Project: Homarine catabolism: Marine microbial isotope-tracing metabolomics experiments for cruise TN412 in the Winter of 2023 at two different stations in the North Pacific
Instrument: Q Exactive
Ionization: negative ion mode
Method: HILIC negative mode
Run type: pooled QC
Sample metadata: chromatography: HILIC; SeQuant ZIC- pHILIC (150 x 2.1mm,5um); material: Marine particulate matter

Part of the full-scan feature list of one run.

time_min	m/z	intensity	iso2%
7.91	76.990	1.2e5	-
7.91	137.940	4.7e4	-
7.94	82.029	4.8e5	-
7.97	134.059	6.1e4	-
8.03	152.082	5.0e4	-
8.03	134.054	4.9e4	-
8.03	107.060	4.8e4	-
8.03	160.070	4.4e4	-
8.06	116.071	1.1e5	-
8.08	187.073	6.0e4	-
8.08	158.035	5.6e4	-
8.08	251.105	4.3e4	-
8.09	178.072	8.5e4	-
8.14	61.027	6.5e4	-
8.15	107.037	9.6e4	-
8.15	119.035	6.1e4	-
8.15	108.032	5.8e4	-
8.15	115.014	5.5e4	-
8.15	116.034	4.9e4	-
8.15	207.088	4.9e4	-
8.15	203.057	4.4e4	-
8.15	119.043	4.3e4	-
8.17	130.086	7.8e4	-
8.21	61.001	2.8e5	-
8.23	61.017	1.3e5	-
8.24	214.082	1.3e5	-
8.24	166.062	1.2e5	-
8.24	176.094	4.4e4	-
8.26	187.098	4.6e4	-
8.28	115.039	4.4e4	-
8.29	187.081	5.9e4	-
8.29	103.998	4.8e4	-
8.29	96.044	4.3e4	-
8.31	142.040	9.2e4	-
8.31	93.028	5.6e4	-
8.31	180.077	5.3e4	-
8.31	176.046	4.9e4	-
8.31	120.032	4.8e4	-
8.31	64.005	4.3e4	-
8.34	158.055	4.7e4	-
8.35	162.041	1.5e5	-
8.35	206.046	5.6e4	-
8.35	182.047	4.6e4	-
8.40	93.008	2.4e5	-
8.40	89.023	1.3e5	-
8.40	110.024	6.9e4	-
8.41	108.056	2.0e5	-
8.41	119.060	1.8e5	-
8.41	134.054	5.1e4	-
8.41	99.055	4.5e4	-
8.43	61.002	2.1e5	-
8.43	168.015	4.5e4	-
8.46	179.093	4.5e4	-
8.51	79.956	5.4e4	-
8.52	238.949	5.7e4	-
8.52	151.070	4.5e4	-
8.54	61.017	2.3e5	-
8.54	76.987	1.6e5	-
8.54	139.016	1.5e5	-
8.54	73.016	6.3e4	-
8.54	117.091	6.3e4	-
8.54	119.035	5.8e4	-
8.54	229.084	5.6e4	-
8.54	232.084	4.3e4	-
8.55	61.017	1.2e5	-
8.55	94.004	7.4e4	-
8.55	154.061	5.2e4	-
8.55	96.044	4.8e4	-
8.55	123.030	4.7e4	-
8.58	170.996	1.0e5	-
8.58	126.986	4.8e4	-
8.60	172.051	6.6e4	-
8.60	61.027	6.1e4	-
8.60	251.105	5.7e4	-
8.60	119.043	5.6e4	-
8.60	201.089	5.5e4	-
8.61	121.059	7.5e4	-
8.61	226.074	4.6e4	-
8.61	100.003	4.5e4	-
8.61	124.059	4.5e4	-
8.61	149.035	4.4e4	-
8.63	95.024	3.5e5	-
8.63	116.024	2.3e5	-
8.63	156.056	1.3e5	-
8.63	117.020	9.3e4	-
8.63	84.027	7.6e4	-
8.63	141.066	4.7e4	-
8.63	168.077	4.5e4	-
8.64	214.082	1.2e5	-
8.64	107.037	1.1e5	-
8.64	92.013	5.3e4	-
8.67	61.004	7.0e4	-
8.67	61.036	7.0e4	-
8.67	154.947	6.1e4	-
8.69	131.061	6.2e4	-
8.69	146.046	4.7e4	-
8.69	83.032	4.6e4	-
8.69	165.041	4.4e4	-
8.69	227.105	4.4e4	-
8.71	252.101	4.3e4	-
8.72	139.062	5.4e4	-
8.74	61.001	3.1e5	-
8.74	176.046	5.5e4	-
8.74	164.065	4.6e4	-
8.74	110.071	4.4e4	-
8.75	238.949	5.5e4	-
8.77	239.140	4.4e4	-
8.80	180.052	8.5e4	-
8.81	215.010	4.3e4	-
8.83	241.085	5.3e4	-
8.83	137.940	4.6e4	-
8.83	266.117	4.2e4	-
8.84	172.957	1.2e5	-
8.86	61.036	7.7e4	-
8.87	129.091	5.5e4	-
8.90	115.075	1.4e5	-
8.90	101.035	5.4e4	-
8.90	80.011	4.7e4	-
8.94	160.070	6.8e4	-
8.94	170.047	4.6e4	-
8.95	76.987	2.1e5	-
8.97	187.073	5.9e4	-
8.97	126.030	4.6e4	-
8.98	190.073	1.7e5	-
8.98	183.067	1.3e5	-
8.98	84.019	1.3e5	-
8.98	215.094	4.7e4	-
8.98	64.018	4.5e4	-
9.00	135.019	4.9e4	-
9.00	112.051	4.3e4	-
9.03	76.969	3.5e5	-
9.03	168.077	4.5e4	-
9.06	133.015	5.7e4	-
9.07	150.041	3.7e5	-
9.09	95.979	1.4e5	-
9.09	121.029	8.2e4	-
9.09	63.999	7.0e4	-
9.09	101.023	4.8e4	-
9.10	134.981	1.1e5	-
9.10	134.960	7.8e4	-
9.10	146.024	5.5e4	-
9.10	108.032	5.5e4	-
9.12	61.027	8.1e4	-
9.12	180.077	6.0e4	-
9.12	207.088	5.3e4	-
9.12	203.057	4.6e4	-
9.12	218.068	4.6e4	-
9.12	131.061	4.3e4	-
9.13	102.055	1.3e5	-
9.15	61.017	2.7e5	-
9.15	268.071	7.7e4	-
9.15	141.066	4.4e4	-
9.15	194.906	4.3e4	-
9.17	72.992	5.5e4	-
9.18	107.037	9.2e4	-
9.20	172.976	9.8e4	-
9.23	101.023	4.5e4	-
9.24	80.964	4.4e5	-
9.24	95.975	7.9e4	-
9.24	93.045	7.8e4	-
9.26	116.928	1.8e5	-
9.26	253.093	9.1e4	-
9.26	103.998	5.9e4	-
9.27	137.035	1.6e5	-
9.27	61.004	4.8e4	-
9.27	100.003	4.5e4	-
9.29	140.965	1.5e5	-
9.29	116.071	6.3e4	-
9.32	85.040	4.8e4	-
9.33	109.051	4.6e4	-
9.35	103.029	5.7e4	-
9.35	137.054	5.1e4	-
9.36	115.014	6.1e4	-
9.36	108.045	5.5e4	-
9.38	132.983	3.8e5	-
9.38	190.974	1.4e5	-
9.38	198.956	7.4e4	-
9.38	192.972	6.3e4	-
9.39	133.984	1.2e5	-
9.39	256.947	7.1e4	-
9.41	61.001	3.3e5	-
9.41	61.036	5.8e4	-
9.43	191.975	6.3e4	-
9.46	71.013	6.4e4	-
9.46	119.035	4.3e4	-
9.47	90.009	4.4e5	-
9.47	95.024	3.6e5	-
9.47	138.066	3.1e5	-
9.47	93.008	3.0e5	-
9.47	76.987	2.3e5	-
9.47	108.056	2.1e5	-
9.47	98.024	1.9e5	-
9.47	108.039	1.5e5	-
9.47	158.046	1.4e5	-
9.47	79.029	1.3e5	-
9.47	178.062	1.0e5	-
9.47	179.057	9.6e4	-
9.47	151.025	9.1e4	-
9.47	237.089	8.6e4	-
9.47	141.066	7.1e4	-
9.47	112.039	6.9e4	-
9.47	119.048	6.1e4	-
9.47	227.105	5.8e4	-
9.47	211.074	5.5e4	-
9.47	254.882	5.5e4	-
9.47	176.057	5.1e4	-
9.47	116.034	4.7e4	-
9.47	177.041	4.4e4	-
9.47	135.038	4.3e4	-
9.49	76.003	6.7e4	-
9.49	61.027	6.3e4	-
9.50	296.687	2.2e5	-
9.50	292.691	8.4e4	-
9.50	147.056	4.5e4	-
9.52	294.689	2.6e5	-
9.52	375.606	1.4e5	-
9.52	109.051	5.4e4	-
9.53	61.017	3.8e5	-
9.53	226.054	1.1e5	-
9.55	61.017	3.0e5	-
9.55	143.107	8.9e4	-
9.55	87.008	6.1e4	-
9.55	132.039	6.1e4	-
9.55	196.897	5.9e4	-
9.55	80.954	5.3e4	-
9.58	290.007	7.0e4	-
9.58	267.920	6.4e4	-
9.58	194.900	4.4e4	-
9.59	214.081	1.4e5	-
9.59	303.682	1.2e5	-
9.59	202.820	1.2e5	-
9.59	265.922	1.0e5	-
9.61	305.680	1.0e5	-
9.61	254.882	8.9e4	-
9.61	63.999	7.5e4	-
9.61	252.884	6.9e4	-
9.61	224.094	4.4e4	-
9.62	261.742	1.3e5	-
9.64	61.001	5.1e5	-
9.64	155.001	2.2e5	-
9.64	61.998	1.5e5	-
9.64	346.709	1.0e5	-
9.64	301.683	9.5e4	-
9.64	386.641	6.5e4	-
9.64	373.608	6.4e4	-
9.65	306.678	3.2e5	-
9.65	180.842	3.2e5	-
9.65	178.844	3.0e5	-
9.65	200.823	1.9e5	-
9.65	308.677	1.7e5	-
9.65	101.060	1.5e5	-
9.65	158.844	1.2e5	-
9.65	136.909	1.0e5	-
9.65	121.029	9.5e4	-
9.65	96.976	9.2e4	-
9.65	61.027	9.1e4	-
9.65	222.765	6.8e4	-
9.65	137.071	4.6e4	-
9.67	160.842	2.4e5	-
9.67	213.089	1.3e5	-
9.67	177.869	1.0e5	-
9.67	428.633	7.9e4	-
9.67	292.005	6.7e4	-
9.67	123.750	5.5e4	-
9.68	100.039	1.4e5	-
9.68	107.037	1.2e5	-
9.68	348.706	1.1e5	-
9.68	80.902	9.6e4	-
9.68	78.905	8.9e4	-
9.68	366.645	7.7e4	-
9.68	384.643	7.4e4	-
9.68	132.019	6.0e4	-
9.70	322.727	1.5e5	-
9.70	258.814	1.5e5	-
9.70	162.840	1.3e5	-
9.70	256.816	9.8e4	-
9.70	135.030	9.5e4	-
9.70	138.907	9.2e4	-
9.72	108.019	2.9e5	-
9.72	156.056	1.7e5	-
9.72	123.019	1.2e5	-
9.72	117.020	1.0e5	-
9.72	139.050	1.0e5	-
9.72	140.046	1.0e5	-
9.72	146.054	1.0e5	-
9.72	127.050	8.7e4	-
9.72	93.045	7.5e4	-
9.72	239.105	7.4e4	-
9.72	148.062	6.1e4	-
9.72	226.933	5.3e4	-
9.73	134.071	2.3e5	-
9.73	74.024	1.8e5	-
9.73	104.024	1.6e5	-
9.73	203.093	1.1e5	-
9.73	151.062	8.1e4	-
9.73	240.992	7.9e4	-
9.73	176.082	7.4e4	-
9.73	302.731	6.4e4	-
9.73	199.074	5.4e4	-
9.75	76.990	2.4e5	-
9.75	320.729	1.3e5	-
9.75	218.896	1.2e5	-
9.75	80.902	8.6e4	-
9.75	143.035	6.6e4	-
9.75	131.044	6.4e4	-
9.75	426.635	6.1e4	-
9.76	61.115	2.5e5	-
9.76	61.036	8.8e4	-
9.78	198.825	9.6e4	-
9.80	300.685	1.5e5	-
9.80	301.684	6.7e4	-
9.81	298.686	1.1e5	-
9.81	196.897	9.4e4	-
9.83	304.681	4.3e5	-
9.83	302.683	3.6e5	-
9.84	214.081	1.2e5	-
9.84	72.008	6.2e4	-
9.84	72.992	4.6e4	-
9.86	61.001	3.8e5	-
9.86	194.900	8.3e4	-
9.87	61.036	6.3e4	-
9.87	220.894	4.4e4	-
9.90	305.680	7.3e4	-
9.90	96.044	4.3e4	-
9.92	84.027	7.8e4	-
9.92	151.062	7.4e4	-
9.92	119.035	7.2e4	-
9.92	119.048	6.6e4	-
9.92	149.054	4.9e4	-
9.92	155.036	4.8e4	-
9.92	115.014	4.7e4	-
9.94	176.082	5.8e4	-
9.94	147.056	4.7e4	-
9.95	61.027	6.0e4	-
9.95	117.091	5.7e4	-
9.98	115.050	5.2e4	-
9.98	103.029	4.8e4	-
10.00	213.090	9.8e4	-
10.00	205.073	6.7e4	-
10.00	239.105	5.9e4	-
10.00	180.958	5.3e4	-
10.00	93.045	4.9e4	-
10.00	200.057	4.9e4	-
10.00	123.067	4.8e4	-
10.00	112.039	4.4e4	-
10.00	137.071	4.3e4	-
10.01	61.017	3.0e5	-
10.03	133.984	1.4e5	-
10.04	75.993	2.5e5	-
10.04	61.017	1.9e5	-
10.04	156.000	8.0e4	-
10.04	169.098	4.2e4	-
10.06	115.039	4.5e4	-
10.08	76.990	3.1e5	-
10.08	134.981	1.5e5	-
10.08	140.965	1.4e5	-
10.08	198.956	6.8e4	-
10.08	146.024	5.1e4	-
10.09	190.974	2.4e5	-
10.09	90.970	1.7e5	-
10.09	192.972	1.0e5	-
10.09	172.976	9.7e4	-
10.11	191.975	9.5e4	-
10.11	148.961	4.4e4	-
10.12	253.093	9.2e4	-
10.12	214.082	8.9e4	-
10.12	256.947	5.8e4	-
10.14	268.071	6.4e4	-
10.15	199.074	5.9e4	-
10.15	147.056	4.7e4	-
10.17	61.002	2.1e5	-
10.18	76.987	1.4e5	-
10.18	116.928	8.6e4	-
10.18	109.051	5.6e4	-
10.20	115.075	1.5e5	-
10.20	258.733	9.2e4	-
10.20	100.985	6.0e4	-
10.21	155.001	2.3e5	-
10.21	260.731	1.3e5	-
10.21	134.960	7.8e4	-
10.21	218.778	7.5e4	-
10.21	262.728	7.0e4	-
10.21	212.786	5.6e4	-
10.21	256.735	5.0e4	-
10.23	186.078	3.5e5	-
10.23	177.078	2.4e5	-
10.23	108.056	1.9e5	-
10.23	160.051	1.8e5	-
10.23	119.060	1.6e5	-
10.23	114.019	1.1e5	-
10.23	152.046	1.1e5	-
10.23	79.029	7.8e4	-
10.23	158.035	7.7e4	-
10.23	230.105	7.2e4	-
10.23	179.057	6.7e4	-
10.23	205.073	6.6e4	-
10.23	76.003	6.3e4	-
10.23	211.074	6.2e4	-
10.23	200.058	5.9e4	-
10.23	96.044	5.7e4	-
